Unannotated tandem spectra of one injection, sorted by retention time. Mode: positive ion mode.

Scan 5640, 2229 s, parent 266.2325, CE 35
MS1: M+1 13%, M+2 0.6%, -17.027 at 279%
MAJOR (> 25 %):
249.069
MINOR (≤ 5 %):
251.031

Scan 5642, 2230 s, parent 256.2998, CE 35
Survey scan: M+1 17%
MAJOR (> 25 %):
256.303
MODERATE (5–25 %):
237.102 / 239.172
MINOR (≤ 5 %):
85.087 / 123.163 / 143.097 / 195.168 / 197.139 / 210.779 / 213.125 / 215.099 / 219.115 / 235.266 / 238.053

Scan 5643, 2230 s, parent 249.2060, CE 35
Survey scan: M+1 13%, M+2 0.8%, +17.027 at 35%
MAJOR (> 25 %):
173.157
MODERATE (5–25 %):
117.052 / 231.013
MINOR (≤ 5 %):
175.183

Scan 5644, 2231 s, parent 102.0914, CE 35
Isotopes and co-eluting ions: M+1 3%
MAJOR (> 25 %):
60.161 / 81.571
MODERATE (5–25 %):
74.128 / 90.488
MINOR (≤ 5 %):
89.849

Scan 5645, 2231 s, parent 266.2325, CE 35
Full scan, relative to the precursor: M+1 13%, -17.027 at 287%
MAJOR (> 25 %):
249.144
MODERATE (5–25 %):
224.955 / 238.169 / 250.841

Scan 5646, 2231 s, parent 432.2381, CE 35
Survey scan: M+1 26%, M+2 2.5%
MAJOR (> 25 %):
387.085
MODERATE (5–25 %):
280.996 / 369.264 / 386.471
MINOR (≤ 5 %):
266.998

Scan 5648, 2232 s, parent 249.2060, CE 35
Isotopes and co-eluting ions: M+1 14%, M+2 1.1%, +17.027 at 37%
MAJOR (> 25 %):
114.948 / 173.065
MODERATE (5–25 %):
117.048 / 174.910 / 231.125

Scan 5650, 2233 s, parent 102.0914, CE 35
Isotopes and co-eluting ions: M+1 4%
MAJOR (> 25 %):
60.144 / 81.586 / 90.485
MODERATE (5–25 %):
74.222
MINOR (≤ 5 %):
89.881

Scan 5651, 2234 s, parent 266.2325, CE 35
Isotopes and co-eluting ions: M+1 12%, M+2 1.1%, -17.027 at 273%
MAJOR (> 25 %):
249.054
MODERATE (5–25 %):
247.930 / 250.796

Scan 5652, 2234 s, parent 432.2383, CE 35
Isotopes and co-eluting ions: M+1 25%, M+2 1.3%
MAJOR (> 25 %):
387.112
MODERATE (5–25 %):
281.052 / 368.969
MINOR (≤ 5 %):
267.093

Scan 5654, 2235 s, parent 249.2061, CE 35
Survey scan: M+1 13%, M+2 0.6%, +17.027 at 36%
MAJOR (> 25 %):
115.087 / 173.104
MODERATE (5–25 %):
101.027 / 174.962 / 231.028

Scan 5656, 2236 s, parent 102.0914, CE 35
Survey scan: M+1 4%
MAJOR (> 25 %):
60.173 / 81.670
MODERATE (5–25 %):
74.145 / 89.936 / 90.558

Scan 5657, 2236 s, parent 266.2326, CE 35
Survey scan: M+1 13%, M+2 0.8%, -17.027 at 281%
MAJOR (> 25 %):
248.194 / 249.081
MODERATE (5–25 %):
238.174 / 251.016

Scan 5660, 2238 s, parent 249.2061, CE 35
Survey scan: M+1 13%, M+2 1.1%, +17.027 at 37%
MAJOR (> 25 %):
114.927 / 173.130
MODERATE (5–25 %):
101.023 / 117.110 / 174.982 / 230.961

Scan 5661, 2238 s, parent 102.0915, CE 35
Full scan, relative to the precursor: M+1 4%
MAJOR (> 25 %):
89.892
MODERATE (5–25 %):
84.036

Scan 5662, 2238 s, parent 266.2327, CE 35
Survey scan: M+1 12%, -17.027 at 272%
MAJOR (> 25 %):
249.198
MODERATE (5–25 %):
251.188

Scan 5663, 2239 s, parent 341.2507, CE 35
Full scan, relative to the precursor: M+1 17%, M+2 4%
MAJOR (> 25 %):
323.178
MODERATE (5–25 %):
247.217

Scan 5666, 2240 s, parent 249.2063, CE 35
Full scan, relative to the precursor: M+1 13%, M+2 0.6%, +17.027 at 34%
MAJOR (> 25 %):
172.960
MODERATE (5–25 %):
100.983 / 175.014 / 231.078

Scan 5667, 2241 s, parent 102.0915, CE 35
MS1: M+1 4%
MAJOR (> 25 %):
60.133 / 81.555 / 90.409
MODERATE (5–25 %):
74.154

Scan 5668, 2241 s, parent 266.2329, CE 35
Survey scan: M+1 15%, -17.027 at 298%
MAJOR (> 25 %):
249.134
MODERATE (5–25 %):
248.024 / 251.015

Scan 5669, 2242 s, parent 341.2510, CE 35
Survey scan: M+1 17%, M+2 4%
MAJOR (> 25 %):
323.221

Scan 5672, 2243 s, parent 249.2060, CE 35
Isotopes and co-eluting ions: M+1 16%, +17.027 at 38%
MAJOR (> 25 %):
114.989 / 172.978
MODERATE (5–25 %):
101.026 / 117.001 / 174.827 / 231.050

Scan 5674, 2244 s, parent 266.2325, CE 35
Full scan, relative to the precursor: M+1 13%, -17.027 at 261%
MAJOR (> 25 %):
249.073
MODERATE (5–25 %):
250.970

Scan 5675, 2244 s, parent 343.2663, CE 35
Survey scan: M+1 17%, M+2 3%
MAJOR (> 25 %):
325.167

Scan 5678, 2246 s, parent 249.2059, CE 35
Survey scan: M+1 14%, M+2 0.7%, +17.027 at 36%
MAJOR (> 25 %):
115.094 / 172.971
MODERATE (5–25 %):
101.025 / 174.951 / 230.980

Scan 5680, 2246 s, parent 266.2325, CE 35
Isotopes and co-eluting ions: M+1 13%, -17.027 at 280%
MAJOR (> 25 %):
249.116
MODERATE (5–25 %):
225.002 / 251.007
MINOR (≤ 5 %):
210.198 / 237.896

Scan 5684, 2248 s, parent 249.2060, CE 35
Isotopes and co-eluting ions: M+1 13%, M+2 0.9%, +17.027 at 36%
MAJOR (> 25 %):
114.965 / 173.117
MODERATE (5–25 %):
117.114 / 175.138 / 231.195

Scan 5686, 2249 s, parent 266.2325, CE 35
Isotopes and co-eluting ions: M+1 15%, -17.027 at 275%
MAJOR (> 25 %):
249.076
MODERATE (5–25 %):
220.095 / 225.128 / 248.221 / 250.043 / 251.040
MINOR (≤ 5 %):
230.222 / 238.101

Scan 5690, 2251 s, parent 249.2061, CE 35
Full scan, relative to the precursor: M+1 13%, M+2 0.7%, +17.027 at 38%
MAJOR (> 25 %):
114.953 / 173.072
MODERATE (5–25 %):
101.013 / 117.044 / 174.938 / 231.166

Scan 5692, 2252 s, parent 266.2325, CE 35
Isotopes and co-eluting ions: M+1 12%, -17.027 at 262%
MAJOR (> 25 %):
249.099
MODERATE (5–25 %):
210.099 / 220.117 / 225.113 / 238.252 / 251.134 / 257.118
MINOR (≤ 5 %):
101.056

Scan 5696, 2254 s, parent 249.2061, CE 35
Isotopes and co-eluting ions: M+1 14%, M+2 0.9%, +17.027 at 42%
MAJOR (> 25 %):
114.937 / 172.960
MODERATE (5–25 %):
117.114 / 207.046 / 231.090
MINOR (≤ 5 %):
101.114 / 175.137

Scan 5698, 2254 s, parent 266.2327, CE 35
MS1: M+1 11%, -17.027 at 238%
MAJOR (> 25 %):
248.283 / 249.187
MODERATE (5–25 %):
238.125 / 250.726

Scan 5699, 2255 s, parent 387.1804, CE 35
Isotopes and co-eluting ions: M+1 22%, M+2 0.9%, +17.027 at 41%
MAJOR (> 25 %):
119.132 / 127.108 / 263.045 / 265.152 / 281.127
MODERATE (5–25 %):
135.115 / 137.116 / 145.012 / 232.986 / 244.995 / 337.078 / 369.308
MINOR (≤ 5 %):
203.037

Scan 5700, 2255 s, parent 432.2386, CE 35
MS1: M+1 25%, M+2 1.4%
MAJOR (> 25 %):
387.133
MODERATE (5–25 %):
280.979 / 369.244

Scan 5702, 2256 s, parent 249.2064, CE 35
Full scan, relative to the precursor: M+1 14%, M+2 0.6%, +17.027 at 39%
MAJOR (> 25 %):
114.933 / 172.999
MODERATE (5–25 %):
174.953 / 230.975

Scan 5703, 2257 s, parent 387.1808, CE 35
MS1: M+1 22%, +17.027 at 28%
MAJOR (> 25 %):
127.108 / 262.997 / 265.045 / 281.046
MODERATE (5–25 %):
137.171 / 145.117 / 233.005 / 244.962 / 337.280 / 369.247
MINOR (≤ 5 %):
134.958 / 203.079 / 296.351 / 355.040

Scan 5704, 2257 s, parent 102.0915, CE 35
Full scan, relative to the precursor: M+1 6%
MAJOR (> 25 %):
85.045 / 99.119 / 102.089
MODERATE (5–25 %):
85.905
MINOR (≤ 5 %):
56.069 / 70.995

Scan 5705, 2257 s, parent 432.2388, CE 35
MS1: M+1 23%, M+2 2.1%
MAJOR (> 25 %):
387.020
MODERATE (5–25 %):
281.056 / 369.141
MINOR (≤ 5 %):
266.987

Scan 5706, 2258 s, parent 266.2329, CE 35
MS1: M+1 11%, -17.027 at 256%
MAJOR (> 25 %):
248.303 / 249.103
MODERATE (5–25 %):
223.870 / 251.081 / 257.016
MINOR (≤ 5 %):
238.247

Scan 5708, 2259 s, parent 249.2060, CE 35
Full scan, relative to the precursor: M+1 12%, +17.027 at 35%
MAJOR (> 25 %):
114.950 / 172.976
MODERATE (5–25 %):
101.021 / 175.133 / 231.036

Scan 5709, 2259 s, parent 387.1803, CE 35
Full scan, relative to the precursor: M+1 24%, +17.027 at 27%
MAJOR (> 25 %):
119.161 / 127.127 / 262.976 / 265.224 / 281.053 / 369.279
MODERATE (5–25 %):
134.993 / 137.046 / 145.004 / 203.069 / 232.991 / 245.070
MINOR (≤ 5 %):
355.156 / 368.260

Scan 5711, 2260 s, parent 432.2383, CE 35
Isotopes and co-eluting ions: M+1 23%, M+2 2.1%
MAJOR (> 25 %):
387.215
MODERATE (5–25 %):
369.134 / 414.142

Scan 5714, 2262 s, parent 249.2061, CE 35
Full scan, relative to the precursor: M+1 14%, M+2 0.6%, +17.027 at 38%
MAJOR (> 25 %):
114.928 / 173.063
MODERATE (5–25 %):
101.072 / 117.037 / 175.052 / 231.124

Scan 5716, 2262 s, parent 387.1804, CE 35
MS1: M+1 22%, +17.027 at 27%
MAJOR (> 25 %):
119.071 / 127.109 / 262.953 / 265.138 / 281.118 / 369.247
MODERATE (5–25 %):
135.156 / 137.100 / 145.153 / 203.120 / 233.015 / 245.085 / 337.118 / 368.418

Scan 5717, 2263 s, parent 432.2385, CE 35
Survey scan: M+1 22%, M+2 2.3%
MAJOR (> 25 %):
387.126
MODERATE (5–25 %):
281.062 / 369.332 / 386.297
MINOR (≤ 5 %):
382.669

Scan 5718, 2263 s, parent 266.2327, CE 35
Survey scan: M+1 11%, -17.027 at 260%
MAJOR (> 25 %):
249.209
MODERATE (5–25 %):
224.900 / 251.024
MINOR (≤ 5 %):
92.974 / 137.179 / 238.252 / 245.292

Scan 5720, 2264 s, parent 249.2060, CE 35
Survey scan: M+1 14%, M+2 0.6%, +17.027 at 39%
MAJOR (> 25 %):
172.974
MODERATE (5–25 %):
115.114 / 116.988 / 175.001 / 230.975
MINOR (≤ 5 %):
101.066

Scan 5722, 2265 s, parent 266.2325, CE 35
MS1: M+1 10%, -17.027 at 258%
MAJOR (> 25 %):
249.103
MODERATE (5–25 %):
251.080
MINOR (≤ 5 %):
238.133

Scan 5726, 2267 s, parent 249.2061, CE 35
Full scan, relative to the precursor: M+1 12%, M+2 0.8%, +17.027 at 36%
MAJOR (> 25 %):
114.935 / 172.934
MODERATE (5–25 %):
117.023 / 175.019 / 231.039

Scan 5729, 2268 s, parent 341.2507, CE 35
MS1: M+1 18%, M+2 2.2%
MAJOR (> 25 %):
323.322
MINOR (≤ 5 %):
135.094 / 247.187

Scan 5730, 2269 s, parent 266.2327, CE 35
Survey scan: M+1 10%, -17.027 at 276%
MAJOR (> 25 %):
249.193
MODERATE (5–25 %):
238.064 / 251.092 / 256.748

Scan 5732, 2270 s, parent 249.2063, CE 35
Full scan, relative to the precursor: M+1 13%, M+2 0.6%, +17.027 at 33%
MAJOR (> 25 %):
172.990
MODERATE (5–25 %):
117.037 / 174.984 / 231.088

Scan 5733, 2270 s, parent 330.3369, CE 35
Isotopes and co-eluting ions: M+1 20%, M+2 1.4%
MAJOR (> 25 %):
312.350
MODERATE (5–25 %):
286.350
MINOR (≤ 5 %):
102.118

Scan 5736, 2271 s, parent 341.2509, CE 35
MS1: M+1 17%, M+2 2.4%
MAJOR (> 25 %):
323.231

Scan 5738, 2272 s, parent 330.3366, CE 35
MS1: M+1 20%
MAJOR (> 25 %):
312.347
MODERATE (5–25 %):
106.128 / 311.240 / 313.368

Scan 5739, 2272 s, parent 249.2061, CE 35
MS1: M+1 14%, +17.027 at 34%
MAJOR (> 25 %):
114.925 / 117.058 / 230.983
MODERATE (5–25 %):
175.002 / 191.054
MINOR (≤ 5 %):
133.146 / 189.124 / 208.172

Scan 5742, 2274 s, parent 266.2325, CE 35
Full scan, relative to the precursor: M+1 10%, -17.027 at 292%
MAJOR (> 25 %):
249.162
MODERATE (5–25 %):
220.193 / 238.186 / 251.106
MINOR (≤ 5 %):
170.197 / 207.958

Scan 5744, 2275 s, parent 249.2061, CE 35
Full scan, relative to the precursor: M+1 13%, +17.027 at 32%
MAJOR (> 25 %):
114.946 / 173.056
MODERATE (5–25 %):
175.081 / 231.028

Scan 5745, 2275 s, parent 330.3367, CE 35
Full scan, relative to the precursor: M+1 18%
MAJOR (> 25 %):
312.333

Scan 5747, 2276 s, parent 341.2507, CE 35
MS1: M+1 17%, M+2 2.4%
MAJOR (> 25 %):
323.374
MODERATE (5–25 %):
322.727
MINOR (≤ 5 %):
247.240

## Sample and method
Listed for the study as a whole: Physcomitrium patens, blank sample
Instrument: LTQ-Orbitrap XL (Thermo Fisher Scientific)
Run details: tissue: gametophore; organism: Physcomitrium patens; treatment: 18O treatment; strain: Gransden
Dataset: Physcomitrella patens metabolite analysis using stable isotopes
